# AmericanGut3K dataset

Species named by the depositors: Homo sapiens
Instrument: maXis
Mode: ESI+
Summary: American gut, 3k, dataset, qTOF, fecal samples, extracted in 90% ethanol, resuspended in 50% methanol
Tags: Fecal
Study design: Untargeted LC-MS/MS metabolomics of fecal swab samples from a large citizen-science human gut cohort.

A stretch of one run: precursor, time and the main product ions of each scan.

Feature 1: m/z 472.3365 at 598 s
LARGE (> 30 %): m/z 472.3317
MEDIUM (10–30 %): m/z 137.0133, 435.1031, 355.1389, 80.9482, 226.9565, 469.3250, 252.9664, 315.1070, 303.1367, 336.9919, 328.2974, 107.0653, 404.0354, 280.9109, 347.0287, 433.2394, 226.9250, 306.9427
SMALL (≤ 10 %): m/z 175.0983, 242.9291, 270.9810, 345.2063, 212.2334, 418.4275, 267.0830, 333.9800, 363.1725

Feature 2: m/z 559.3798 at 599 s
LARGE (> 30 %): m/z 559.3782
MEDIUM (10–30 %): m/z 515.3232, 203.1290, 556.3657, 541.3981
SMALL (≤ 10 %): m/z 338.9161, 90.9810, 498.8346, 516.3146, 394.1143, 556.4107, 203.0638, 369.2434, 425.1928, 443.3473, 189.0067, 235.1568, 303.1427, 482.2286, 515.2322, 89.0594, 163.0954, 253.1712, 399.2334, 411.2799, 205.0384, 493.2354, 536.9540

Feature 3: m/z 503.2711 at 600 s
LARGE (> 30 %): m/z 501.3457, 399.2398, 122.9429, 184.9838, 457.2681, 501.2665
MEDIUM (10–30 %): m/z 418.9817, 477.4014, 233.2190, 458.2736, 90.9746, 303.1661, 501.0120, 140.0426, 147.0041, 201.1397, 337.2318, 501.4250, 119.0874, 371.2348, 353.2400, 107.0447, 129.0935, 231.1340, 232.0937, 151.0968, 164.0701, 280.9942

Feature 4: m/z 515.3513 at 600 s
LARGE (> 30 %): m/z 515.3572
SMALL (≤ 10 %): m/z 513.3906, 320.1747, 452.0484, 226.9559, 243.9415, 177.1193, 199.0906, 184.9788, 222.8809, 379.0184, 496.8251, 152.0800, 168.0365, 347.1869, 411.2626, 441.4410, 494.8391, 304.9839, 423.3215, 467.3364, 333.2860, 471.3057, 474.9799, 364.9955, 424.8947, 503.1028, 512.3783

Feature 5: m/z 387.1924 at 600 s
LARGE (> 30 %): m/z 385.2547
MEDIUM (10–30 %): m/z 341.1905, 369.2966, 90.9771
SMALL (≤ 10 %): m/z 90.0576, 161.0202, 274.9864, 320.9576, 346.1967, 383.8896, 304.9419, 384.2882, 385.0285, 284.1540, 321.2421, 203.0663, 281.0433, 305.1701, 322.2413, 156.0405, 371.1894, 350.0844, 133.0881, 107.9653, 179.1047, 226.9591, 276.9727, 371.2347

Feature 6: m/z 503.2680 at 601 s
LARGE (> 30 %): m/z 457.2729, 501.3383, 438.1996, 205.0825, 180.0882, 458.2805, 269.8427, 437.2031, 501.4285, 141.0728, 182.8959
MEDIUM (10–30 %): m/z 246.9464, 303.1868, 437.1541, 241.1097, 339.1371, 322.9694, 434.9561, 135.0797, 269.0332, 443.3384, 433.1804, 457.0636, 387.0368, 317.1815, 419.2242, 97.0644, 233.1702

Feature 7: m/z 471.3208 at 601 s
LARGE (> 30 %): m/z 107.9661, 469.2340, 468.4064, 469.2793, 428.8933, 89.0633, 153.0516, 206.9826, 403.1074, 406.3434, 400.2171, 424.3212, 156.9446, 316.1422, 423.9202, 155.0638, 226.9317, 469.1842, 301.1755, 349.1948, 350.2057, 409.3810, 223.9667, 275.1558, 408.2392, 422.9366, 468.9823, 90.9754

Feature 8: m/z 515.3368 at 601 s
LARGE (> 30 %): m/z 90.9726, 177.0202, 227.1245, 357.2005, 402.2812, 232.9447, 147.0052, 180.1117, 513.0899, 513.3464, 513.1921, 113.9578, 163.9901, 295.1722, 512.1479, 121.9466, 362.9111, 513.5243, 288.9303, 133.0807, 263.0891, 80.9467, 206.9016, 427.2611, 450.9951, 469.2767, 199.0048, 314.9950

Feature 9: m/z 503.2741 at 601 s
LARGE (> 30 %): m/z 503.2808
MEDIUM (10–30 %): m/z 501.3776
SMALL (≤ 10 %): m/z 501.3266, 457.2351, 368.9937, 201.9806, 459.2874, 426.8289, 367.0665, 184.9783, 343.1144, 457.3066, 458.2803, 252.1559, 290.8424, 173.1376, 439.0521, 445.2086, 456.3028, 314.0502, 335.2170, 388.9928, 468.2983, 480.9324, 483.3108, 312.9840, 459.2289, 221.1504

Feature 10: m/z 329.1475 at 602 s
LARGE (> 30 %): m/z 327.2557, 191.0199, 132.9897, 283.1542, 160.9769, 259.1256, 107.0886, 174.9893, 95.0840, 106.0813, 190.9042, 90.0527, 124.0891, 161.0137, 282.8470, 135.0023, 289.1811
MEDIUM (10–30 %): m/z 284.1569, 293.2104, 184.9845, 141.0753, 177.1088

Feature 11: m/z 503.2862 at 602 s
LARGE (> 30 %): m/z 503.2800
MEDIUM (10–30 %): m/z 457.2819, 501.3349
SMALL (≤ 10 %): m/z 501.3710, 399.2410, 461.0055, 298.9744, 157.0849, 267.1588, 163.0447, 175.0409, 369.2357, 422.8831, 319.7490, 137.0906, 443.0420, 400.2477, 437.1927, 190.9668, 241.9799, 253.1478, 315.9561, 459.2910, 193.0372, 442.7980, 437.0614, 444.2329, 161.1310

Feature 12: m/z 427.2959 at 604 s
LARGE (> 30 %): m/z 107.9653, 90.9763, 425.3559, 311.0049, 135.1200, 315.9790, 357.0864
MEDIUM (10–30 %): m/z 425.3134, 75.0981, 160.0020, 163.1133, 409.2655, 96.0887, 185.1148, 184.9006, 266.9655, 356.9865, 262.1833, 118.9699, 201.9089, 304.9848, 225.0686, 258.9545, 290.9576, 307.1180, 205.0423, 227.0289, 289.1429

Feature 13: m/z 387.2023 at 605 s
LARGE (> 30 %): m/z 387.1977
MEDIUM (10–30 %): m/z 385.2567, 341.1968, 385.2285
SMALL (≤ 10 %): m/z 385.1821, 152.0326, 223.0589, 344.2040, 219.0634, 371.2178, 367.1631, 133.0810, 155.0195, 160.1053, 372.2317, 251.0520, 345.0682, 87.0418, 170.9710, 225.9627, 339.3484, 218.9117, 222.9938, 317.2082, 341.1291, 90.9778, 219.0249, 321.2404

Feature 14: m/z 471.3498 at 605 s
LARGE (> 30 %): m/z 468.4202, 309.9156, 407.4075, 207.0118, 469.2452, 387.2559, 226.9527, 233.9165, 248.9640, 259.7630, 378.1239, 336.9275, 345.2054, 90.9712, 139.0744, 146.9919, 400.9671, 435.1813, 135.0107, 283.0718, 468.3462, 353.2456, 181.9482, 246.1699, 301.1725, 335.1028, 364.2480, 268.9999

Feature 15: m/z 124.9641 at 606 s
LARGE (> 30 %): m/z 124.9651, 105.9391, 105.9576
MEDIUM (10–30 %): m/z 92.9343, 84.1106, 90.9373

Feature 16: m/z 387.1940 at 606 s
LARGE (> 30 %): m/z 387.1987, 385.2574
MEDIUM (10–30 %): m/z 341.1942
SMALL (≤ 10 %): m/z 362.1948, 285.1729, 133.0812, 249.0342, 184.9771, 342.1810, 151.0485, 307.1497, 221.1386, 254.0780, 277.1343, 216.9173, 236.7528, 271.0229, 351.0135, 204.1521, 217.0754, 339.0593, 385.0644, 131.0801, 178.8430, 183.1744, 234.9764, 292.9725, 368.9488

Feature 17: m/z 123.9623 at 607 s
LARGE (> 30 %): m/z 123.9641
MEDIUM (10–30 %): m/z 124.0874
SMALL (≤ 10 %): m/z 122.9685, 123.0812

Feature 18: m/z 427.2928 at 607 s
LARGE (> 30 %): m/z 90.9774, 164.9244, 358.2228, 205.0389, 153.1287, 284.7838, 133.0885, 355.2514, 272.9792, 398.1494, 80.9474, 226.9516, 287.0476, 317.1167, 126.9741, 220.1238, 268.1609, 107.9677, 233.0770, 310.9234, 358.1929, 385.0768, 367.3081, 383.1866, 425.2447, 250.0921, 315.0826, 408.3364

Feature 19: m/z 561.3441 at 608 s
LARGE (> 30 %): m/z 559.3784, 559.5235
MEDIUM (10–30 %): m/z 515.3166, 310.3143
SMALL (≤ 10 %): m/z 341.1928, 558.4530, 559.2186, 516.3214, 474.2746, 157.0836, 492.9727, 221.1399, 458.2794, 106.9701, 257.0040, 257.0385, 510.9721, 309.3147, 457.2563, 469.3244, 223.0369, 233.1164, 238.9969, 284.1544, 349.1620, 369.2179, 513.3568, 558.3619

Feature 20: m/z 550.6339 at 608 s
LARGE (> 30 %): m/z 550.6368
MEDIUM (10–30 %): m/z 298.3430
SMALL (≤ 10 %): m/z 80.9475, 135.0551, 414.9847, 235.1360, 287.1585, 403.8608, 506.1820, 277.9774, 547.3548, 195.1368, 162.9452, 211.0972, 523.8406, 343.1835, 444.6861, 492.2748, 493.0372, 379.1387, 226.9425, 299.3487, 310.2590, 327.1552, 432.2741, 127.1482, 226.9015, 313.1430

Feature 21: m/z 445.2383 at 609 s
LARGE (> 30 %): m/z 445.2425, 443.2945
MEDIUM (10–30 %): m/z 443.3338, 399.2319
SMALL (≤ 10 %): m/z 232.9948, 357.1907, 380.2891, 404.9746, 175.0366, 118.9714, 275.0833, 243.1239, 337.1884, 386.9906, 263.7716, 283.0667, 148.0107, 226.9527, 417.2451, 419.1646, 279.1502, 316.9612, 317.1740, 323.0282, 407.2005, 80.9379, 104.9890, 175.0685

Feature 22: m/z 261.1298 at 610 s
LARGE (> 30 %): m/z 261.1311
SMALL (≤ 10 %): m/z 178.0257, 91.9801, 185.0150, 244.2617, 178.0626, 219.0007

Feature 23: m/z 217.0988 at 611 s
LARGE (> 30 %): m/z 80.9485, 90.9772, 202.9977, 187.1023, 192.9969, 202.9304, 192.9554, 204.9994, 194.9991, 200.9326, 82.9443, 130.9940, 164.9911

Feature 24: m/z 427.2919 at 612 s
LARGE (> 30 %): m/z 374.8987, 425.2093, 425.2842, 245.1286, 198.0298, 354.1265, 420.2056, 173.1162, 266.9608, 231.9359, 383.0125, 166.1655, 329.7395, 371.0818, 131.0434, 80.9455, 351.1939, 357.1418, 184.9783, 317.2000, 359.1704, 390.3058, 388.2454, 425.1696, 303.1499, 176.0711, 343.2226, 357.2090

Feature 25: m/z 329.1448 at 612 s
LARGE (> 30 %): m/z 327.2602, 175.9574, 241.0326, 191.0274, 132.0080, 287.1346, 172.9711, 270.3195, 284.1715, 307.2523, 193.1223, 107.0857, 247.1126, 261.1145, 217.0977, 286.3133, 283.1544, 310.3127, 312.0293

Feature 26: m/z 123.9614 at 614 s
LARGE (> 30 %): m/z 123.9641
SMALL (≤ 10 %): m/z 121.9627, 100.9497, 110.9436, 82.9372, 120.9407

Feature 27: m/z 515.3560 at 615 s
LARGE (> 30 %): m/z 515.3545
SMALL (≤ 10 %): m/z 513.5163, 513.3954, 512.4973, 396.9869, 118.9733, 89.0566, 158.9670, 181.9452, 472.1728, 223.0514, 233.0031, 451.9705, 140.0685, 234.1654, 262.1010, 363.2544, 90.9750, 107.9676, 224.9193, 304.9684, 310.9890, 191.0631, 297.0261, 423.2085, 187.0875, 230.1016, 256.2627

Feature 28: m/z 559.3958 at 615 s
LARGE (> 30 %): m/z 515.3150, 80.9511, 206.1384, 516.3222, 87.0409, 515.3784, 158.9651, 232.9812, 261.1666, 492.9077, 139.0738, 507.4415
MEDIUM (10–30 %): m/z 104.9909, 343.1396, 469.3298, 516.9765, 557.5150, 147.0436, 551.3898, 556.3859, 557.3853, 333.0260, 557.4539, 226.9536, 373.1105, 473.2763, 474.1823, 200.8992

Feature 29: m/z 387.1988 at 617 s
LARGE (> 30 %): m/z 387.1995, 385.2603
MEDIUM (10–30 %): m/z 341.1989, 371.2306
SMALL (≤ 10 %): m/z 283.1544, 156.0363, 189.0570, 342.1580, 318.1467, 145.0547, 318.1831, 321.1357, 327.0826, 303.9386, 385.2219, 151.1196, 221.0790, 250.1712, 330.3228, 184.8884, 205.0817, 183.0827, 241.0950, 339.3579, 258.1108, 267.1486, 321.2373, 342.2025

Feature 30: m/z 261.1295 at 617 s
LARGE (> 30 %): m/z 261.1316
SMALL (≤ 10 %): m/z 99.0420, 200.1985, 247.9115, 143.0812

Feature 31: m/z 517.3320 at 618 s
LARGE (> 30 %): m/z 515.3528
MEDIUM (10–30 %): m/z 517.3375
SMALL (≤ 10 %): m/z 226.9495, 342.2305, 515.5452

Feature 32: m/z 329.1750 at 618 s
LARGE (> 30 %): m/z 327.2513, 161.0251, 90.9772, 327.1371, 106.0875, 261.1228, 249.1035, 250.7816, 229.1045, 277.2037, 77.0067, 145.0201, 327.1046, 272.9740, 273.1058, 265.1269, 131.0033, 261.1476, 283.9722, 290.9639, 283.1185, 226.9825, 162.9915, 283.1562, 230.9858, 243.2909

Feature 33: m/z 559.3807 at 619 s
LARGE (> 30 %): m/z 559.3794
MEDIUM (10–30 %): m/z 556.3760, 515.3132, 457.2901, 87.0434, 557.3694, 516.3339
SMALL (≤ 10 %): m/z 292.1046, 254.0872, 541.4155, 557.3340, 466.2525, 470.8052, 248.9098, 168.0771, 385.2023, 267.2343, 383.0683, 491.4223, 181.0824, 268.2981, 382.9530, 101.9599, 240.9698, 330.8499, 392.2372, 415.2227, 491.2823

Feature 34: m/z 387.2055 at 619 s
LARGE (> 30 %): m/z 387.2006
MEDIUM (10–30 %): m/z 385.2553, 385.2903
SMALL (≤ 10 %): m/z 342.2007, 338.9693, 341.2010, 169.9404, 133.9875, 80.9494, 168.9511, 345.0416, 184.8739, 343.1319, 335.1819, 165.0890, 198.0837, 283.1457, 135.0044, 218.8795, 321.1618, 225.0648, 339.3246, 346.1988, 244.8397, 320.9576, 385.4175

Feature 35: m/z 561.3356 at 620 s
LARGE (> 30 %): m/z 561.3293, 559.3790
MEDIUM (10–30 %): m/z 559.5143, 282.2777
SMALL (≤ 10 %): m/z 559.2903, 90.9785, 515.3180, 457.2727, 310.3140, 495.0245, 128.9551, 165.0011, 379.3317, 416.2236, 517.3929, 516.3370, 559.1561, 154.9888, 444.3268, 364.9825, 412.2035, 137.1361, 341.9442, 491.2878, 161.0965, 399.2413

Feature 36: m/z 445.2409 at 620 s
LARGE (> 30 %): m/z 445.2408
MEDIUM (10–30 %): m/z 443.3319, 399.2318
SMALL (≤ 10 %): m/z 443.3015, 107.9633, 404.9247, 259.9609, 283.1472, 220.8623, 385.2390, 243.9412, 215.1015, 314.1527, 162.1231, 310.9411, 193.0450, 200.8652, 90.9771, 238.9619, 353.2362, 83.0813, 375.0030, 401.2475, 82.9473, 304.9628, 356.1194, 255.1435, 162.9957

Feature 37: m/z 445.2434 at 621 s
LARGE (> 30 %): m/z 445.2421
MEDIUM (10–30 %): m/z 399.2383, 443.2983, 443.3300
SMALL (≤ 10 %): m/z 90.9752, 110.0758, 443.2610, 309.1381, 361.0277, 274.1418, 158.9606, 312.0648, 289.1798, 327.0278, 174.7990, 321.1279, 377.1944, 405.1856, 441.7529, 354.2259, 379.0069, 116.9963, 327.2070, 414.9521, 243.1044, 321.2398, 341.1953, 363.0193

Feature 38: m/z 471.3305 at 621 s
LARGE (> 30 %): m/z 471.3285
SMALL (≤ 10 %): m/z 229.0975, 268.9640, 468.4116, 370.2383, 354.9797, 255.9803, 291.8031, 283.1462, 291.1919, 122.9244, 135.0050, 317.1866, 434.0194, 161.0239, 164.1502, 190.9475, 184.9719, 342.9560, 274.9945, 399.2304, 469.1905, 131.0466, 409.1928, 469.3920, 352.9817, 427.2780, 158.9633

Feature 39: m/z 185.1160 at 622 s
LARGE (> 30 %): m/z 185.1152
MEDIUM (10–30 %): m/z 161.9692
SMALL (≤ 10 %): m/z 163.9904, 162.9914, 119.9760, 169.0756, 126.9684, 117.9743, 125.0143, 115.9658

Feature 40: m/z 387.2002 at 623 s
LARGE (> 30 %): m/z 387.1984
MEDIUM (10–30 %): m/z 385.2523, 385.2906
SMALL (≤ 10 %): m/z 317.2032, 341.1946, 90.9807, 205.1787, 341.1541, 244.2171, 308.1021, 175.0293, 321.2282, 342.2008, 385.2117, 163.0692, 241.1817, 236.0543, 218.9241, 314.1976, 321.9608, 161.0235, 322.3192, 385.1711, 247.0562, 318.9654, 135.0054, 192.0363, 283.1517

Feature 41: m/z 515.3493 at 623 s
LARGE (> 30 %): m/z 515.3535
SMALL (≤ 10 %): m/z 513.3353, 182.0381, 353.0804, 428.2679, 441.2827, 121.9646, 361.3952, 408.2430, 513.2488, 476.7934, 149.0212, 233.0399, 123.9497, 310.0226, 387.2604, 474.9958, 470.3617, 381.2356, 448.9112, 512.3816, 347.1136, 469.3173, 423.2249, 411.2617, 89.0639, 378.9649, 431.9751

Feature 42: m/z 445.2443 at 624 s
LARGE (> 30 %): m/z 445.2404
MEDIUM (10–30 %): m/z 443.2988, 443.3291, 399.2328
SMALL (≤ 10 %): m/z 443.2678, 400.2377, 185.1119, 380.9999, 89.0624, 235.0474, 428.1064, 90.9742, 140.0427, 378.2623, 442.4737, 251.1728, 240.2776, 324.9804, 369.1135, 158.9627, 376.0160, 113.0729, 216.9072, 271.9828

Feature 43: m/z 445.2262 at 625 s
LARGE (> 30 %): m/z 443.3345, 399.2414, 443.2967, 216.9184, 158.9626
MEDIUM (10–30 %): m/z 140.0446, 400.2470, 107.9652, 90.9759, 156.0180, 110.1273, 356.9316, 377.2110, 287.0695, 179.0691, 257.9551, 389.3188, 132.9129, 238.9642, 399.1988, 191.0717, 252.9484, 429.1066, 281.1069, 381.0800, 296.3332, 336.2332, 288.0322

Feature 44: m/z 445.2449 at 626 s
LARGE (> 30 %): m/z 443.3306, 443.2983
MEDIUM (10–30 %): m/z 399.2277, 107.9669, 341.1998, 359.9386, 361.0006, 369.0865, 270.0842, 299.1702, 443.7377, 313.1471, 400.2347, 238.9484, 278.9030, 301.1357, 378.9459, 90.9763, 268.0611, 363.0084, 348.8754, 286.1327, 442.9232, 229.1144
SMALL (≤ 10 %): m/z 221.0010, 379.0939, 429.2991, 325.8497

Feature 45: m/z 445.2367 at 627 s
LARGE (> 30 %): m/z 443.3331, 443.2961
MEDIUM (10–30 %): m/z 284.0305, 205.0801, 321.2179, 210.0552, 119.9557, 341.1997, 352.0118, 310.2379, 263.1626, 243.9500, 353.2198, 337.0029, 175.9542, 402.8363, 408.0209
SMALL (≤ 10 %): m/z 226.9559, 241.0095, 335.0985, 442.9247, 286.9873, 399.2293, 210.9968, 218.0189, 358.9127, 371.2244, 377.0133

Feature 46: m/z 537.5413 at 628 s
LARGE (> 30 %): m/z 282.2810
MEDIUM (10–30 %): m/z 537.5349, 281.2957, 158.9679
SMALL (≤ 10 %): m/z 240.9648, 299.3080, 283.2782, 254.2523, 471.3220, 254.2324, 291.2699, 256.2752, 413.8272, 534.3759, 242.2859, 256.9985, 336.2368, 420.9170, 300.3116, 369.1785, 411.0976, 415.3174, 481.2681, 164.1485, 253.2708, 418.1775, 494.9597, 495.2597

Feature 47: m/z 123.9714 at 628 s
LARGE (> 30 %): m/z 105.9550, 121.9642, 107.0580, 100.9492, 117.8692

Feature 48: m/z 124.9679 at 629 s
LARGE (> 30 %): m/z 124.9653
MEDIUM (10–30 %): m/z 105.9563, 100.9484, 120.9409

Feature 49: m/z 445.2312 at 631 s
LARGE (> 30 %): m/z 443.3369, 443.2961, 399.2416
MEDIUM (10–30 %): m/z 208.9638, 371.2466, 269.0119, 90.9817, 205.1094, 139.0711, 399.1953, 269.0883, 361.0091, 354.2327, 357.1732, 374.9529, 403.0108, 443.1729
SMALL (≤ 10 %): m/z 331.2089
